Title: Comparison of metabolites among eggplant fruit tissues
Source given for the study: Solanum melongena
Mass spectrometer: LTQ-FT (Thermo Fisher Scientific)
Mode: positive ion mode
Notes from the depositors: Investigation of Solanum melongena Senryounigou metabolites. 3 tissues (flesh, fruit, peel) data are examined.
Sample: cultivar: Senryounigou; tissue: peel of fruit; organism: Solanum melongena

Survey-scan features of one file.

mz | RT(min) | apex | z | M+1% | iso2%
1101.611 | 20.37 | 1.5e3 | - | - | -
810.327 | 20.45 | 1.2e3 | - | - | -
1176.373 | 20.50 | 2.6e3 | 2 | 105 | -
721.197 | 20.50 | 1.5e3 | - | - | -
709.765 | 20.54 | 3.7e3 | 2 | 50 | -
1176.360 | 20.54 | 3.1e3 | 2 | 87 | -
709.712 | 20.54 | 2.9e3 | - | - | -
1101.747 | 20.54 | 2.3e3 | - | - | -
810.394 | 20.54 | 1.5e3 | 2 | 125 | -
198.185 | 20.54 | 1.4e3 | - | - | -
811.443 | 20.54 | 1.2e3 | - | - | -
380.027 | 20.54 | 1.1e3 | - | - | -
378.016 | 20.58 | 2.3e3 | - | - | -
1494.746 | 20.58 | 1.9e3 | - | - | -
1118.688 | 20.58 | 1.2e3 | - | - | -
378.039 | 20.63 | 3.5e3 | - | - | -
377.041 | 20.63 | 1.7e3 | - | - | -
600.347 | 20.63 | 1.3e3 | - | - | -
1182.866 | 20.67 | 2.3e3 | - | - | -
600.314 | 20.67 | 1.2e3 | - | - | -
1190.863 | 20.75 | 2.8e3 | - | - | -
540.947 | 20.75 | 2.4e3 | - | - | -
1120.733 | 20.80 | 1.1e3 | - | - | -
266.232 | 20.84 | 1.8e3 | - | - | -
376.019 | 20.89 | 2.2e3 | - | - | -
346.129 | 20.93 | 3.4e3 | - | - | -
1299.282 | 20.93 | 3.2e3 | - | - | -
304.637 | 20.93 | 1.2e3 | - | - | -
1348.379 | 20.97 | 2.2e3 | - | - | -
1140.366 | 21.04 | 1.8e3 | - | - | -
391.286 | 21.08 | 1.8e3 | - | - | -
1299.393 | 21.08 | 1.5e3 | - | - | -
1169.425 | 21.08 | 1.0e3 | 2 | 127 | -
236.184 | 21.12 | 1.8e3 | - | - | -
1168.927 | 21.12 | 1.6e3 | 1 | 81 | -
1169.471 | 21.12 | 1.6e3 | - | - | -
1168.764 | 21.12 | 1.1e3 | - | - | -
1168.833 | 21.17 | 1.9e3 | 2 | 146 | -
376.024 | 21.17 | 1.7e3 | - | - | -
405.197 | 21.17 | 1.1e3 | - | - | -
600.327 | 21.22 | 3.2e3 | - | - | -
810.828 | 21.22 | 1.6e3 | - | - | -
811.377 | 21.22 | 1.1e3 | - | - | -
468.186 | 21.26 | 4.1e3 | - | - | -
1191.369 | 21.26 | 4.1e3 | 2 | 73 | -
1050.824 | 21.31 | 2.4e3 | - | - | -
811.445 | 21.31 | 8.8e2 | - | - | -
1213.884 | 21.35 | 3.5e3 | - | - | -
609.320 | 21.35 | 8.6e2 | - | - | -
380.027 | 21.35 | 7.7e2 | - | - | -
920.256 | 21.44 | 2.6e3 | - | - | -
810.962 | 21.44 | 2.1e3 | - | - | -
1171.282 | 21.44 | 1.9e3 | 1 | 72 | -
224.186 | 21.44 | 1.3e3 | - | - | -
1118.642 | 21.49 | 1.2e3 | 1 | 94 | -
188.017 | 21.49 | 1.1e3 | - | - | -
1118.553 | 21.49 | 8.3e2 | - | - | -
380.012 | 21.49 | 7.3e2 | - | - | -
236.184 | 21.53 | 3.0e3 | - | - | -
1198.276 | 21.53 | 2.0e3 | - | - | -
1197.978 | 21.53 | 1.5e3 | 2 | 106 | -
198.185 | 21.57 | 1.4e3 | - | - | -
1139.655 | 21.62 | 3.8e3 | - | - | -
540.614 | 21.62 | 2.0e3 | - | - | -
377.045 | 21.62 | 6.9e2 | - | - | -
376.019 | 21.66 | 2.0e3 | - | - | -
1272.427 | 21.66 | 1.7e3 | - | - | -
1102.620 | 21.66 | 1.3e3 | - | - | -
304.641 | 21.66 | 1.2e3 | - | - | -
810.440 | 21.71 | 2.6e3 | 2 | 80 | -
810.461 | 21.71 | 1.9e3 | - | - | -
610.260 | 21.71 | 1.4e3 | - | - | -
609.242 | 21.71 | 1.4e3 | - | - | -
1118.779 | 21.75 | 1.4e3 | - | - | -
266.228 | 21.75 | 6.3e2 | - | - | -
540.612 | 21.79 | 2.6e3 | - | - | -
249.206 | 21.79 | 1.8e3 | - | - | -
625.255 | 21.79 | 8.5e2 | - | - | -
1241.323 | 21.83 | 1.9e3 | 1 | 79 | -
1118.814 | 21.83 | 1.4e3 | - | - | -
1118.633 | 21.83 | 9.4e2 | 1 | 73 | -
1214.384 | 21.88 | 4.0e3 | - | - | -
1169.870 | 21.97 | 2.8e3 | - | - | -
1079.826 | 21.97 | 2.7e3 | - | - | -
626.281 | 21.97 | 1.1e3 | - | - | -
1102.640 | 21.97 | 8.3e2 | - | - | -
249.206 | 22.02 | 1.4e3 | - | - | -
568.325 | 22.06 | 1.9e3 | - | - | -
380.042 | 22.06 | 1.5e3 | - | - | -
258.568 | 22.10 | 2.4e3 | - | - | -
499.107 | 22.10 | 2.2e3 | - | - | -
518.165 | 22.10 | 2.0e3 | - | - | -
258.558 | 22.10 | 1.9e3 | - | - | -
258.572 | 22.10 | 1.6e3 | - | - | -
258.554 | 22.10 | 1.2e3 | - | - | -
610.270 | 22.10 | 7.7e2 | - | - | -
258.569 | 22.14 | 1.7e3 | - | - | -
609.217 | 22.18 | 1.9e3 | - | - | -
266.233 | 22.22 | 1.7e3 | - | - | -
610.298 | 22.27 | 1.0e3 | - | - | -
609.267 | 22.31 | 2.2e3 | - | - | -
469.354 | 22.31 | 2.0e3 | - | - | -
1141.659 | 22.31 | 1.7e3 | - | - | -
391.288 | 22.31 | 1.6e3 | - | - | -
551.854 | 22.31 | 1.5e3 | - | - | -
1104.713 | 22.31 | 1.2e3 | - | - | -
1119.777 | 22.31 | 1.2e3 | - | - | -
376.032 | 22.35 | 1.6e3 | - | - | -
304.638 | 22.35 | 1.5e3 | - | - | -
810.326 | 22.35 | 1.5e3 | - | - | -
811.444 | 22.35 | 1.3e3 | - | - | -
405.197 | 22.35 | 1.2e3 | - | - | -
379.032 | 22.35 | 9.7e2 | - | - | -
1102.539 | 22.35 | 9.7e2 | - | - | -
811.376 | 22.39 | 1.1e3 | - | - | -
377.044 | 22.39 | 7.3e2 | - | - | -
540.947 | 22.44 | 2.9e3 | - | - | -
1101.747 | 22.44 | 2.1e3 | - | - | -
625.292 | 22.44 | 8.6e2 | - | - | -
810.349 | 22.48 | 1.5e3 | 2 | 80 | -
610.234 | 22.48 | 9.6e2 | - | - | -
1118.552 | 22.48 | 7.2e2 | - | - | -
235.167 | 22.48 | 6.8e2 | - | - | -
378.016 | 22.52 | 2.3e3 | - | - | -
1080.330 | 22.52 | 1.7e3 | - | - | -
810.393 | 22.57 | 1.8e3 | - | - | -
626.280 | 22.61 | 1.0e3 | - | - | -
811.921 | 22.66 | 2.6e3 | - | - | -
1102.788 | 22.70 | 1.7e3 | - | - | -
1066.428 | 22.74 | 3.6e3 | 1 | 50 | -
1066.468 | 22.74 | 3.0e3 | - | - | -
609.229 | 22.74 | 1.5e3 | - | - | -
1120.695 | 22.74 | 9.2e2 | - | - | -
1031.201 | 22.77 | 3.5e3 | 1 | 95 | -
515.801 | 22.77 | 3.3e3 | 2 | 51 | -
1031.171 | 22.77 | 2.9e3 | 1 | 71 | -
343.831 | 22.77 | 2.7e3 | - | - | -
1031.854 | 22.77 | 2.6e3 | 1 | 62 | -
1101.615 | 22.77 | 2.6e3 | 1 | 52 | -
1031.809 | 22.77 | 2.5e3 | 2 | 152 | -
378.015 | 22.77 | 2.2e3 | - | - | -
1032.874 | 22.77 | 1.8e3 | 2 | 136 | -
1101.535 | 22.77 | 1.7e3 | - | - | -
1031.033 | 22.77 | 1.6e3 | - | - | -
740.431 | 22.80 | 3.7e3 | - | - | -
1048.571 | 22.80 | 3.5e3 | 1 | 62 | -
1032.089 | 22.80 | 3.0e3 | - | - | -
1040.062 | 22.80 | 2.9e3 | 2 | 99 | -
1032.123 | 22.80 | 2.9e3 | - | - | -
1031.065 | 22.80 | 2.8e3 | - | - | -
1031.981 | 22.80 | 2.8e3 | 3 | 137 | -
1031.879 | 22.80 | 2.8e3 | 3 | 119 | -
1031.912 | 22.80 | 2.7e3 | - | - | -
343.826 | 22.80 | 2.7e3 | - | - | -
377.041 | 22.80 | 2.5e3 | - | - | -
1033.052 | 22.80 | 2.5e3 | 3 | 97 | -
1118.775 | 22.80 | 2.5e3 | 1 | 61 | -
343.859 | 22.80 | 2.4e3 | - | - | -
1033.352 | 22.80 | 1.3e3 | - | - | -
343.856 | 22.83 | 3.8e3 | - | - | -
343.841 | 22.83 | 2.9e3 | - | - | -
1066.626 | 22.83 | 2.3e3 | 1 | 64 | -
1494.754 | 22.83 | 2.1e3 | - | - | -
343.847 | 22.83 | 1.9e3 | - | - | -
1067.472 | 22.83 | 1.9e3 | - | - | -
1031.120 | 22.83 | 1.4e3 | - | - | -
1101.575 | 22.83 | 1.4e3 | 1 | 90 | -
376.019 | 22.86 | 2.3e3 | - | - | -
376.054 | 22.93 | 1.0e3 | - | - | -
1118.644 | 22.97 | 2.0e3 | - | - | -
235.177 | 23.01 | 2.3e3 | - | - | -
266.232 | 23.01 | 2.2e3 | - | - | -
469.354 | 23.01 | 2.1e3 | - | - | -
810.895 | 23.01 | 1.8e3 | - | - | -
380.038 | 23.05 | 1.4e3 | - | - | -
1125.685 | 23.05 | 9.7e2 | - | - | -
235.184 | 23.10 | 2.1e3 | - | - | -
266.236 | 23.10 | 7.8e2 | - | - | -
188.018 | 23.10 | 7.7e2 | - | - | -
378.016 | 23.14 | 2.2e3 | - | - | -
376.019 | 23.14 | 2.0e3 | - | - | -
304.638 | 23.14 | 1.3e3 | - | - | -
1139.616 | 23.14 | 1.3e3 | - | - | -
810.393 | 23.18 | 1.8e3 | - | - | -
551.352 | 23.18 | 1.7e3 | - | - | -
1123.705 | 23.18 | 1.3e3 | - | - | -
405.197 | 23.18 | 1.1e3 | - | - | -
1124.682 | 23.23 | 2.1e3 | - | - | -
1119.779 | 23.23 | 1.9e3 | - | - | -
919.253 | 23.23 | 1.7e3 | - | - | -
304.641 | 23.23 | 1.3e3 | - | - | -
811.444 | 23.23 | 9.2e2 | - | - | -
810.326 | 23.27 | 1.4e3 | - | - | -
885.515 | 23.31 | 1.7e3 | - | - | -
885.432 | 23.31 | 1.6e3 | - | - | -
249.206 | 23.31 | 1.5e3 | - | - | -
810.349 | 23.31 | 1.3e3 | - | - | -
377.032 | 23.31 | 1.3e3 | - | - | -
378.016 | 23.35 | 2.4e3 | - | - | -
810.942 | 23.39 | 2.7e3 | - | - | -
376.024 | 23.39 | 2.6e3 | - | - | -
372.494 | 23.39 | 1.7e3 | - | - | -
1102.600 | 23.39 | 1.6e3 | - | - | -
235.170 | 23.39 | 1.4e3 | - | - | -
379.044 | 23.39 | 9.7e2 | - | - | -
558.712 | 23.43 | 3.7e3 | - | - | -
372.522 | 23.43 | 3.6e3 | - | - | -
1117.183 | 23.43 | 3.4e3 | - | - | -
1152.493 | 23.43 | 3.3e3 | 1 | 71 | -
1117.110 | 23.43 | 2.5e3 | - | - | -
1118.862 | 23.43 | 2.0e3 | - | - | -
1152.636 | 23.43 | 1.9e3 | 1 | 100 | -
1117.073 | 23.43 | 1.8e3 | - | - | -
1118.906 | 23.43 | 1.7e3 | - | - | -
610.299 | 23.43 | 1.5e3 | - | - | -
1126.580 | 23.47 | 3.6e3 | - | - | -
1494.753 | 23.47 | 2.9e3 | - | - | -
381.036 | 23.47 | 2.2e3 | - | - | -
372.508 | 23.47 | 2.0e3 | - | - | -
1117.846 | 23.47 | 1.7e3 | - | - | -
610.212 | 23.47 | 1.3e3 | - | - | -
380.042 | 23.47 | 1.3e3 | - | - | -
378.049 | 23.47 | 1.0e3 | - | - | -
1154.085 | 23.50 | 3.0e3 | 2 | 159 | -
739.428 | 23.50 | 2.0e3 | - | - | -
377.041 | 23.50 | 1.9e3 | - | - | -
376.044 | 23.54 | 2.6e3 | - | - | -
376.032 | 23.54 | 1.9e3 | - | - | -
1103.718 | 23.58 | 1.9e3 | - | - | -
1120.753 | 23.58 | 1.3e3 | - | - | -
810.896 | 23.63 | 1.5e3 | - | - | -
380.022 | 23.67 | 1.4e3 | - | - | -
610.234 | 23.67 | 1.2e3 | - | - | -
551.361 | 23.71 | 8.0e2 | - | - | -
1101.575 | 23.75 | 1.5e3 | - | - | -
198.185 | 23.75 | 1.1e3 | - | - | -
1045.454 | 23.80 | 9.9e2 | - | - | -
1045.487 | 23.84 | 1.7e3 | - | - | -
561.355 | 23.84 | 1.3e3 | - | - | -
611.288 | 23.84 | 1.3e3 | - | - | -
625.248 | 23.84 | 7.8e2 | - | - | -
1134.544 | 23.93 | 1.4e3 | - | - | -
610.311 | 23.97 | 9.9e2 | - | - | -
1132.524 | 23.97 | 8.3e2 | - | - | -
188.017 | 24.01 | 9.8e2 | - | - | -
379.039 | 24.06 | 3.3e3 | - | - | -
1139.744 | 24.06 | 9.9e2 | - | - | -
540.593 | 24.06 | 8.3e2 | - | - | -
1101.614 | 24.14 | 1.7e3 | - | - | -
1125.680 | 24.14 | 1.1e3 | - | - | -
1139.699 | 24.14 | 1.1e3 | - | - | -
379.030 | 24.14 | 9.9e2 | - | - | -
1120.694 | 24.14 | 9.4e2 | - | - | -
189.011 | 24.14 | 7.4e2 | - | - | -
1015.382 | 24.18 | 1.6e3 | - | - | -
380.022 | 24.18 | 1.3e3 | - | - | -
379.044 | 24.18 | 1.2e3 | - | - | -
188.018 | 24.18 | 7.1e2 | - | - | -
378.007 | 24.18 | 6.3e2 | - | - | -
266.234 | 24.22 | 1.4e3 | - | - | -
625.291 | 24.22 | 1.2e3 | - | - | -
540.929 | 24.22 | 1.2e3 | - | - | -
117.589 | 24.22 | 8.2e2 | - | - | -
391.285 | 24.26 | 2.5e3 | - | - | -
376.019 | 24.26 | 2.1e3 | - | - | -
1032.410 | 24.26 | 1.4e3 | - | - | -
609.319 | 24.26 | 7.3e2 | - | - | -
810.393 | 24.30 | 1.9e3 | - | - | -
249.206 | 24.30 | 1.4e3 | - | - | -
1124.709 | 24.30 | 9.6e2 | - | - | -
266.228 | 24.30 | 8.8e2 | - | - | -
1104.710 | 24.33 | 1.3e3 | - | - | -
1102.581 | 24.33 | 9.9e2 | - | - | -
1118.897 | 24.33 | 5.5e2 | - | - | -
610.299 | 24.38 | 1.0e3 | - | - | -
551.854 | 24.41 | 2.1e3 | - | - | -
377.041 | 24.41 | 1.8e3 | - | - | -
1123.707 | 24.41 | 1.4e3 | - | - | -
561.354 | 24.45 | 2.7e3 | - | - | -
1118.773 | 24.45 | 2.6e3 | - | - | -
1494.770 | 24.45 | 2.0e3 | - | - | -
381.036 | 24.45 | 1.8e3 | - | - | -
919.254 | 24.45 | 1.7e3 | - | - | -
1139.575 | 24.45 | 1.1e3 | - | - | -
610.270 | 24.45 | 1.1e3 | - | - | -
378.012 | 24.45 | 7.7e2 | - | - | -
236.180 | 24.45 | 6.0e2 | - | - | -
198.185 | 24.49 | 1.2e3 | - | - | -
1118.645 | 24.54 | 1.4e3 | - | - | -
1125.689 | 24.54 | 1.2e3 | - | - | -
189.015 | 24.54 | 9.3e2 | - | - | -
1013.368 | 24.58 | 3.3e3 | - | - | -
382.029 | 24.58 | 1.1e3 | - | - | -
811.465 | 24.58 | 1.1e3 | - | - | -
610.234 | 24.58 | 9.8e2 | - | - | -
188.018 | 24.58 | 9.4e2 | - | - | -
391.287 | 24.67 | 1.4e3 | - | - | -
610.247 | 24.67 | 7.9e2 | - | - | -
782.419 | 24.71 | 1.3e3 | - | - | -
1134.542 | 24.71 | 1.2e3 | - | - | -
782.487 | 24.71 | 1.0e3 | - | - | -
1139.614 | 24.75 | 1.4e3 | - | - | -
1102.829 | 24.75 | 9.5e2 | - | - | -
405.210 | 24.79 | 6.2e2 | - | - | -
609.255 | 24.83 | 4.1e3 | - | - | -
405.197 | 24.83 | 1.1e3 | - | - | -
609.229 | 24.86 | 1.7e3 | - | - | -
377.032 | 24.86 | 7.9e2 | - | - | -
382.029 | 24.91 | 1.2e3 | - | - | -
1102.538 | 24.91 | 1.1e3 | - | - | -
1017.396 | 24.94 | 2.0e3 | - | - | -
561.355 | 24.94 | 1.9e3 | - | - | -
1124.705 | 24.94 | 1.7e3 | - | - | -
1123.733 | 24.94 | 1.1e3 | - | - | -
117.589 | 24.94 | 7.7e2 | - | - | -
249.206 | 24.98 | 1.4e3 | - | - | -
304.641 | 24.98 | 1.4e3 | - | - | -
810.482 | 24.98 | 7.9e2 | - | - | -
1119.554 | 24.98 | 6.2e2 | - | - | -
405.448 | 25.02 | 1.0e3 | - | - | -
1123.772 | 25.02 | 5.9e2 | - | - | -
810.372 | 25.07 | 3.0e3 | 2 | 76 | -
380.027 | 25.07 | 9.6e2 | - | - | -
236.184 | 25.11 | 2.8e3 | - | - | -
810.393 | 25.11 | 1.7e3 | - | - | -
1102.788 | 25.11 | 1.6e3 | - | - | -
626.279 | 25.11 | 1.6e3 | - | - | -
1119.659 | 25.11 | 8.9e2 | - | - | -
1101.535 | 25.15 | 1.5e3 | - | - | -
810.440 | 25.19 | 2.8e3 | - | - | -
1119.694 | 25.19 | 2.0e3 | - | - | -
377.030 | 25.19 | 6.1e2 | - | - | -
610.312 | 25.28 | 1.3e3 | - | - | -
609.320 | 25.28 | 9.0e2 | - | - | -
376.019 | 25.32 | 2.1e3 | - | - | -
405.203 | 25.37 | 8.4e2 | - | - | -
1015.382 | 25.41 | 3.5e3 | - | - | -
810.962 | 25.41 | 1.8e3 | - | - | -
611.288 | 25.41 | 1.3e3 | - | - | -
378.050 | 25.41 | 1.1e3 | - | - | -
1015.313 | 25.41 | 8.2e2 | - | - | -
780.403 | 25.41 | 7.9e2 | - | - | -
1120.784 | 25.41 | 7.8e2 | - | - | -
780.474 | 25.41 | 7.4e2 | - | - | -
1140.564 | 25.45 | 1.2e3 | - | - | -
610.234 | 25.45 | 1.0e3 | - | - | -
1139.700 | 25.50 | 1.3e3 | - | - | -
784.461 | 25.50 | 1.3e3 | - | - | -
782.460 | 25.55 | 3.0e3 | - | - | -
378.016 | 25.55 | 2.2e3 | - | - | -
266.232 | 25.55 | 2.0e3 | - | - | -
573.354 | 25.55 | 2.0e3 | - | - | -
540.947 | 25.59 | 3.0e3 | - | - | -
607.266 | 25.64 | 7.1e2 | - | - | -
266.227 | 25.64 | 6.0e2 | - | - | -
782.471 | 25.68 | 1.5e3 | - | - | -
1013.367 | 25.68 | 1.3e3 | - | - | -
811.466 | 25.72 | 9.1e2 | - | - | -
883.470 | 25.76 | 3.8e3 | - | - | -
1032.410 | 25.76 | 2.6e3 | 1 | 46 | -
391.284 | 25.76 | 2.5e3 | - | - | -
1102.619 | 25.76 | 1.3e3 | - | - | -
377.041 | 25.81 | 1.9e3 | - | - | -
551.353 | 25.81 | 1.7e3 | - | - | -
249.206 | 25.81 | 1.5e3 | - | - | -
382.030 | 25.81 | 1.3e3 | - | - | -
1101.826 | 25.81 | 1.1e3 | - | - | -
810.484 | 25.81 | 1.0e3 | - | - | -
1102.540 | 25.81 | 8.0e2 | - | - | -
1016.385 | 25.85 | 1.7e3 | - | - | -
378.055 | 25.85 | 9.7e2 | - | - | -
1124.711 | 25.85 | 9.3e2 | - | - | -
575.383 | 25.85 | 8.8e2 | - | - | -
266.233 | 25.98 | 1.4e3 | - | - | -
1103.757 | 25.98 | 6.9e2 | - | - | -
1139.560 | 25.98 | 6.4e2 | - | - | -
577.385 | 26.02 | 2.7e3 | - | - | -
782.399 | 26.02 | 8.4e2 | - | - | -
1103.792 | 26.02 | 8.3e2 | - | - | -
782.378 | 26.02 | 6.7e2 | - | - | -
810.461 | 26.06 | 2.1e3 | - | - | -
405.448 | 26.06 | 1.1e3 | - | - | -
1118.552 | 26.11 | 1.3e3 | - | - | -
380.022 | 26.11 | 1.3e3 | - | - | -
796.518 | 26.11 | 1.1e3 | - | - | -
610.246 | 26.11 | 9.6e2 | - | - | -
188.018 | 26.11 | 8.7e2 | - | - | -
378.054 | 26.11 | 5.6e2 | - | - | -
782.460 | 26.15 | 4.0e3 | 1 | 72 | -
810.395 | 26.15 | 1.5e3 | - | - | -
1119.648 | 26.15 | 1.3e3 | - | - | -
117.589 | 26.15 | 7.1e2 | - | - | -
810.327 | 26.19 | 1.5e3 | - | - | -
1101.578 | 26.19 | 1.3e3 | 1 | 95 | -
1101.640 | 26.19 | 1.2e3 | - | - | -
405.197 | 26.19 | 1.1e3 | - | - | -
782.504 | 26.19 | 6.2e2 | - | - | -
236.180 | 26.19 | 5.3e2 | - | - | -
1102.829 | 26.23 | 8.1e2 | - | - | -
540.947 | 26.28 | 2.7e3 | - | - | -
